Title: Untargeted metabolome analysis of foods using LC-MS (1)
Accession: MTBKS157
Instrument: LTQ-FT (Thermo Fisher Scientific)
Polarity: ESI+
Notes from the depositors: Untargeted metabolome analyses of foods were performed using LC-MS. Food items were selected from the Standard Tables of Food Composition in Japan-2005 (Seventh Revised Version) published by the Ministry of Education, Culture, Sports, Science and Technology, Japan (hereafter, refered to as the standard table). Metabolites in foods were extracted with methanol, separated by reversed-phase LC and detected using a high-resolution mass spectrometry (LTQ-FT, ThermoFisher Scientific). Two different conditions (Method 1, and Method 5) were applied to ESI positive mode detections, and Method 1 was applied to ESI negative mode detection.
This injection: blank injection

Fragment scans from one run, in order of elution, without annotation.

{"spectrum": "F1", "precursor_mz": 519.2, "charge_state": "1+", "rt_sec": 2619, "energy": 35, "ms2": {"340.7": 999, "458.2": 161, "501.3": 474, "509.9": 868}}

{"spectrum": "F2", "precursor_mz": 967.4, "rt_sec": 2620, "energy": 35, "ms2": {"332.3": 450, "402.1": 246, "621.8": 999, "866.5": 257, "894.5": 399}}

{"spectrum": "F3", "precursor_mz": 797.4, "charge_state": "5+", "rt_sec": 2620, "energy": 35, "ms2": {"1822.1": 83, "1852.6": 219, "1854.3": 131, "1882.2": 97, "1896.4": 110, "1918.3": 206, "1921.2": 144, "1922.3": 999, "1926.4": 73, "1931.4": 304, "1934.3": 78, "1938.3": 192, "1942.4": 305, "1945.7": 237, "1946.7": 113, "1953.2": 508, "1954.4": 87, "1955.3": 191, "1956.9": 93, "1957.7": 603, "1967.3": 90, "1969.3": 391, "1971.8": 136, "1975.4": 232, "1978.5": 754, "1981.0": 226, "1981.9": 253, "1982.6": 234, "1984.0": 284, "1985.1": 310, "1988.1": 131, "1989.4": 378, "1993.8": 173, "1996.0": 514, "1997.9": 144, "1999.0": 469}}

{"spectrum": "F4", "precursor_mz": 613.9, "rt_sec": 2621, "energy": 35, "ms2": {"201.0": 156, "521.6": 282, "577.3": 323, "590.9": 999, "593.7": 324}}

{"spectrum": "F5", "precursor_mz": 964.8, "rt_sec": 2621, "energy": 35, "ms2": {"928.7": 418, "948.5": 999}}

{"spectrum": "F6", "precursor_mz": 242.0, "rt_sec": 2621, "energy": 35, "ms2": {"121.2": 59, "181.3": 177, "200.9": 999, "211.2": 41, "212.8": 71, "217.8": 36, "218.8": 45, "224.1": 341}}

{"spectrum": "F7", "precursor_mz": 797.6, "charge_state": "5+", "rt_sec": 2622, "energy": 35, "ms2": {"1857.4": 105, "1864.2": 48, "1874.1": 73, "1893.0": 62, "1903.8": 117, "1913.1": 55, "1917.1": 61, "1921.7": 178, "1922.5": 157, "1929.9": 48, "1937.6": 47, "1939.3": 134, "1941.5": 72, "1948.3": 46, "1949.1": 91, "1957.6": 54, "1960.0": 259, "1961.3": 205, "1964.2": 143, "1965.4": 54, "1966.3": 68, "1967.5": 237, "1968.3": 999, "1971.0": 81, "1972.8": 197, "1975.2": 153, "1978.5": 47, "1980.9": 49, "1982.7": 191, "1984.4": 157, "1985.1": 89, "1986.7": 503, "1993.2": 76, "1994.0": 72, "1997.5": 90, "1999.3": 228}}

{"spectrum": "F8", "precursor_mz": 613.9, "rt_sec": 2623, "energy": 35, "ms2": {"498.7": 307, "539.0": 999, "614.0": 530}}

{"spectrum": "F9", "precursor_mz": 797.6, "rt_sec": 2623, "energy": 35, "ms2": {"651.1": 473, "724.0": 939, "766.9": 999}}

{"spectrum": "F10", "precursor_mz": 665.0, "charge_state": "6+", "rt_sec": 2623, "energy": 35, "ms2": {"1819.4": 82, "1829.5": 69, "1840.3": 94, "1874.2": 134, "1934.1": 70, "1936.6": 144, "1938.9": 227, "1942.7": 315, "1945.7": 89, "1947.6": 77, "1950.3": 115, "1951.6": 999, "1953.3": 94, "1954.4": 348, "1956.3": 100, "1957.9": 85, "1959.3": 201, "1960.5": 103, "1965.6": 95, "1970.8": 73, "1974.0": 372, "1974.7": 144, "1976.5": 170, "1978.8": 303, "1979.7": 66, "1981.7": 157, "1983.0": 147, "1984.1": 249, "1986.2": 110, "1987.0": 72, "1987.7": 154, "1989.0": 134, "1990.6": 227, "1992.1": 758, "1993.1": 126, "1995.1": 177}}

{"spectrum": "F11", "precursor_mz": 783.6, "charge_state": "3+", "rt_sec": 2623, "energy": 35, "ms2": {"1845.3": 142, "1892.3": 82, "1916.2": 324, "1917.5": 74, "1918.3": 104, "1937.6": 214, "1939.8": 125, "1943.3": 131, "1944.2": 124, "1947.6": 235, "1953.7": 101, "1958.6": 71, "1961.9": 294, "1963.0": 643, "1964.6": 90, "1965.7": 94, "1966.6": 74, "1969.2": 186, "1970.2": 68, "1971.4": 788, "1973.0": 73, "1973.8": 182, "1974.6": 194, "1975.8": 333, "1978.0": 83, "1979.6": 254, "1980.5": 72, "1981.5": 285, "1983.2": 266, "1985.8": 283, "1987.5": 999, "1988.5": 250, "1990.2": 70, "1994.9": 603, "1996.9": 127, "1999.2": 257}}

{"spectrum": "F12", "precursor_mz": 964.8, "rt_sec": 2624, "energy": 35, "ms2": {"365.6": 999, "947.7": 679}}

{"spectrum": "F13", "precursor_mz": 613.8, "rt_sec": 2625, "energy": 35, "ms2": {"588.2": 435, "599.8": 999}}

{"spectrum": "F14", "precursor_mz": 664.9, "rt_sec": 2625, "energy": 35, "ms2": {"449.3": 68, "496.4": 96, "547.2": 55, "578.6": 104, "599.0": 999, "600.0": 433, "647.7": 127, "650.5": 321}}

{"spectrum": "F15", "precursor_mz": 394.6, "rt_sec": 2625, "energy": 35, "ms2": {"251.1": 122, "256.8": 740, "293.1": 281, "325.2": 698, "331.2": 175, "339.3": 974, "344.8": 269, "349.5": 96, "352.9": 260, "373.9": 122, "376.3": 307, "377.3": 999}}

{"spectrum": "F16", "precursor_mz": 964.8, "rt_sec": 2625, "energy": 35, "ms2": {"773.2": 639, "883.2": 665, "885.6": 999, "928.3": 385}}

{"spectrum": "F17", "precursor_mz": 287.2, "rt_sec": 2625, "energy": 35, "ms2": {"225.2": 774, "227.4": 334, "246.0": 299, "269.2": 988, "270.0": 999}}

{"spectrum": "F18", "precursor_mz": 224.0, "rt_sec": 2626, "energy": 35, "ms2": {"139.4": 111, "145.2": 78, "166.0": 55, "175.2": 154, "182.3": 307, "183.0": 808, "193.2": 34, "200.9": 148, "207.2": 999}}

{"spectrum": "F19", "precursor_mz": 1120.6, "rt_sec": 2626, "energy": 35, "ms2": {"539.3": 272, "778.7": 713, "878.1": 999, "882.7": 257, "912.6": 703}}

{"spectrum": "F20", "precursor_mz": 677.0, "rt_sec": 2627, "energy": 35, "ms2": {"373.9": 148, "551.8": 266, "592.9": 999}}

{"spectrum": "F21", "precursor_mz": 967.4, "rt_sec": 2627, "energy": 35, "ms2": {"606.5": 440, "963.7": 999}}

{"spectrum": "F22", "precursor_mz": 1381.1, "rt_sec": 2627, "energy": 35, "ms2": {"632.1": 696, "650.0": 915, "907.7": 999}}

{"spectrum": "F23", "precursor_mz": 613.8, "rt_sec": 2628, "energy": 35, "ms2": {"596.8": 999, "608.4": 227}}

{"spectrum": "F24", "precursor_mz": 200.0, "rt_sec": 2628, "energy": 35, "ms2": {"94.1": 33, "147.7": 33, "158.8": 999, "181.9": 267}}

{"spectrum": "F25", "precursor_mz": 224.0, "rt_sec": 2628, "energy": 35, "ms2": {"144.2": 28, "164.1": 35, "167.9": 35, "175.2": 60, "182.9": 999, "197.9": 52, "200.9": 71, "207.0": 317}}

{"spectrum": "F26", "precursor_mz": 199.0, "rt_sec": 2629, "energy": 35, "ms2": {"68.6": 120, "82.8": 45, "97.1": 58, "110.9": 184, "157.9": 999}}

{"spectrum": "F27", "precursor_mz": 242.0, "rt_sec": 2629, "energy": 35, "ms2": {"116.0": 33, "135.0": 82, "171.0": 131, "174.0": 33, "179.0": 40, "181.8": 64, "201.0": 999, "221.6": 30, "224.3": 254, "233.7": 203}}

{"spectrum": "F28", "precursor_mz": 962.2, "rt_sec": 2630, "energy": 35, "ms2": {"487.4": 755, "584.2": 999}}

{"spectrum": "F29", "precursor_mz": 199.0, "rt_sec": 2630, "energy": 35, "ms2": {"70.6": 145, "79.1": 184, "80.7": 111, "83.1": 101, "93.1": 32, "95.0": 32, "96.8": 151, "97.9": 29, "107.0": 44, "110.8": 70, "121.1": 52, "122.0": 24, "124.4": 26, "127.9": 88, "137.2": 58, "139.1": 36, "143.0": 52, "157.8": 999, "163.0": 32, "164.1": 35, "167.2": 26, "181.0": 364, "187.6": 74}}

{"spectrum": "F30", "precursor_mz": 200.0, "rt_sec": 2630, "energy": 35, "ms2": {"98.0": 84, "158.8": 999}}

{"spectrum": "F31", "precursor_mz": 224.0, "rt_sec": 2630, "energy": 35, "ms2": {"154.5": 65, "182.9": 601, "207.0": 999}}

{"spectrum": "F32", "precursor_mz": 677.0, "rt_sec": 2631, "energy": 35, "ms2": {"399.5": 999, "622.9": 224, "630.8": 853, "635.4": 277, "650.2": 480, "667.7": 879}}

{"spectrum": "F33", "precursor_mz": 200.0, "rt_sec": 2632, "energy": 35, "ms2": {"158.9": 999}}

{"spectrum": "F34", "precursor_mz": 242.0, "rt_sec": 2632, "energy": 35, "ms2": {"147.5": 32, "163.2": 35, "201.0": 999, "211.9": 22, "224.1": 55}}

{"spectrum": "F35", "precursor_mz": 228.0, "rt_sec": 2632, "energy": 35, "ms2": {"186.9": 999, "192.1": 38}}

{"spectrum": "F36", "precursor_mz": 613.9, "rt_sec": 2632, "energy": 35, "ms2": {"358.2": 999, "368.6": 906, "464.3": 877, "521.0": 841, "539.2": 654, "594.5": 730}}

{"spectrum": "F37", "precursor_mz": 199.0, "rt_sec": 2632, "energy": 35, "ms2": {"69.1": 106, "71.2": 178, "71.8": 279, "82.8": 358, "93.1": 50, "94.0": 165, "95.0": 56, "96.0": 157, "96.8": 191, "98.0": 205, "109.1": 112, "110.1": 103, "111.0": 238, "111.9": 90, "121.9": 443, "123.9": 304, "125.0": 116, "135.0": 136, "142.2": 117, "153.0": 76, "156.0": 195, "158.0": 999, "163.3": 121, "180.8": 602}}

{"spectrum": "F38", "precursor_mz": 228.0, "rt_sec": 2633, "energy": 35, "ms2": {"100.1": 23, "186.9": 999, "196.9": 33, "207.3": 65, "209.2": 52, "210.1": 87}}

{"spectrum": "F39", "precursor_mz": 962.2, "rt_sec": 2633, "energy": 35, "ms2": {"301.2": 320, "888.4": 895, "942.3": 999}}

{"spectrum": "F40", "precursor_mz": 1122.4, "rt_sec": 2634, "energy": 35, "ms2": {"432.3": 649, "779.5": 295, "878.0": 180, "979.2": 999, "991.0": 353}}
